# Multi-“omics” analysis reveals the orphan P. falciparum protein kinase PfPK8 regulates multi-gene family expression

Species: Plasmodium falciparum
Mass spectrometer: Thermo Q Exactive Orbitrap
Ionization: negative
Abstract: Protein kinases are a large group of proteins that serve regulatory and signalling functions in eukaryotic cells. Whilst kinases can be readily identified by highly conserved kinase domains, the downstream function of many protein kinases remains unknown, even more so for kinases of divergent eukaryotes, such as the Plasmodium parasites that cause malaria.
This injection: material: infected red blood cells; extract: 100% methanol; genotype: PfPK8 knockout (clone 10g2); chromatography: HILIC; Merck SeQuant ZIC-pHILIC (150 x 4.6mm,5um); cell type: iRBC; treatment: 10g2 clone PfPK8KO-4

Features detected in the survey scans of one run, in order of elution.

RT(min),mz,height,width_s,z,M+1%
17.89,560.037,6.1e4,14,-,-
17.89,314.896,5.6e4,37,-,-
17.91,462.067,2.8e5,13,1,16
17.91,304.079,1.4e5,11,1,13
17.91,484.049,5.1e4,12,1,14
17.92,112.996,6.6e4,5,-,-
17.94,230.530,7.4e4,13,2,23
17.99,194.946,2.2e5,100,-,-
17.99,277.141,7.0e4,46,-,-
18.01,112.979,1.0e5,15,-,-
18.04,260.125,8.4e4,12,-,-
18.04,112.972,4.8e4,11,-,-
18.06,112.994,1.6e5,8,-,-
18.06,112.975,9.0e4,11,-,-
18.07,444.070,6.6e4,12,-,-
18.11,520.056,6.4e4,13,1,20
18.11,1030.348,5.0e4,14,-,-
18.16,464.098,8.3e4,11,-,-
18.19,302.147,1.0e5,12,-,-
18.23,274.141,1.2e5,12,1,12
18.25,136.962,8.4e4,197,-,-
18.26,112.994,1.4e5,7,-,-
18.26,390.115,7.6e4,14,-,-
18.26,180.952,7.0e4,185,-,-
18.30,304.061,4.8e4,12,-,-
18.31,96.963,5.4e4,5,-,-
18.33,112.977,1.3e5,5,-,-
18.33,112.996,9.7e4,4,-,-
18.33,98.967,6.6e4,13,-,-
18.35,320.978,1.9e5,13,1,8
18.36,88.988,1.0e5,18,-,-
18.38,112.975,1.0e5,6,-,-
18.43,376.100,5.6e4,16,1,21
18.43,504.159,5.3e4,13,1,23
18.52,112.977,1.5e5,15,-,-
18.52,112.996,7.3e4,10,-,-
18.55,89.024,1.5e5,62,-,-
18.55,579.027,7.5e4,14,1,22
18.57,111.020,2.8e5,59,-,-
18.57,98.967,7.1e4,10,-,-
18.59,216.928,1.1e5,133,-,-
18.61,116.929,1.7e5,4,-,-
18.64,88.988,6.5e4,6,-,-
18.69,302.065,4.6e4,13,-,-
18.71,112.979,1.1e5,9,-,-
18.77,98.967,6.2e4,9,-,-
18.82,98.967,6.2e4,13,-,-
18.84,88.988,6.6e4,44,-,-
18.89,640.379,1.6e5,26,1,39
18.91,112.993,1.5e5,10,-,-
18.91,112.976,1.0e5,11,-,-
18.92,112.979,5.4e4,8,-,-
19.04,112.977,1.6e5,9,-,-
19.04,112.996,9.2e4,4,-,-
19.09,112.994,1.5e5,5,-,-
19.09,158.944,1.1e5,223,-,-
19.21,112.975,8.2e4,6,-,-
19.23,112.994,1.5e5,15,-,-
19.23,112.979,1.0e5,15,-,-
19.36,90.971,1.1e5,102,-,-
19.38,98.967,6.8e4,10,-,-
19.39,112.997,5.1e4,6,-,-
19.41,112.977,1.2e5,6,-,-
19.50,174.918,5.7e4,201,-,-
19.51,320.062,1.4e5,11,1,16
19.53,112.977,1.1e5,8,-,-
19.60,489.304,1.1e5,148,-,-
19.60,112.978,1.1e5,8,-,-
19.61,487.306,3.2e5,161,-,-
19.63,515.329,1.4e5,151,-,-
19.63,226.165,9.0e4,312,-,-
19.63,242.140,5.7e4,299,-,-
19.63,453.335,5.0e4,142,-,-
19.64,143.083,1.5e5,339,-,-
19.64,116.960,1.4e5,302,-,-
19.64,112.995,1.2e5,12,-,-
19.73,166.054,2.9e5,340,-,-
19.73,678.500,2.1e5,278,1,25
19.73,369.251,7.1e4,229,-,-
19.73,169.098,6.2e4,350,-,-
19.73,138.942,5.2e4,237,-,-
19.75,229.156,4.7e4,157,-,-
19.76,399.250,1.1e5,200,-,-
19.78,452.332,3.0e5,203,-,-
19.78,713.474,9.4e4,163,-,-
19.80,740.498,2.4e5,205,1,32
19.80,112.993,1.8e5,5,-,-
19.80,98.967,6.4e4,37,-,-
19.80,294.179,5.5e4,252,-,-
19.83,224.916,5.1e4,183,-,-
19.85,112.978,1.3e5,11,-,-
19.85,213.161,1.2e5,293,-,-
19.85,488.309,9.2e4,139,-,-
19.86,111.020,3.1e5,147,-,-
19.86,112.996,9.3e4,7,-,-
19.86,143.071,5.8e4,618,-,-
19.88,89.024,1.6e5,62,-,-
19.88,112.999,5.3e4,12,-,-
19.90,112.994,1.6e5,13,-,-
20.07,160.949,8.1e4,305,-,-
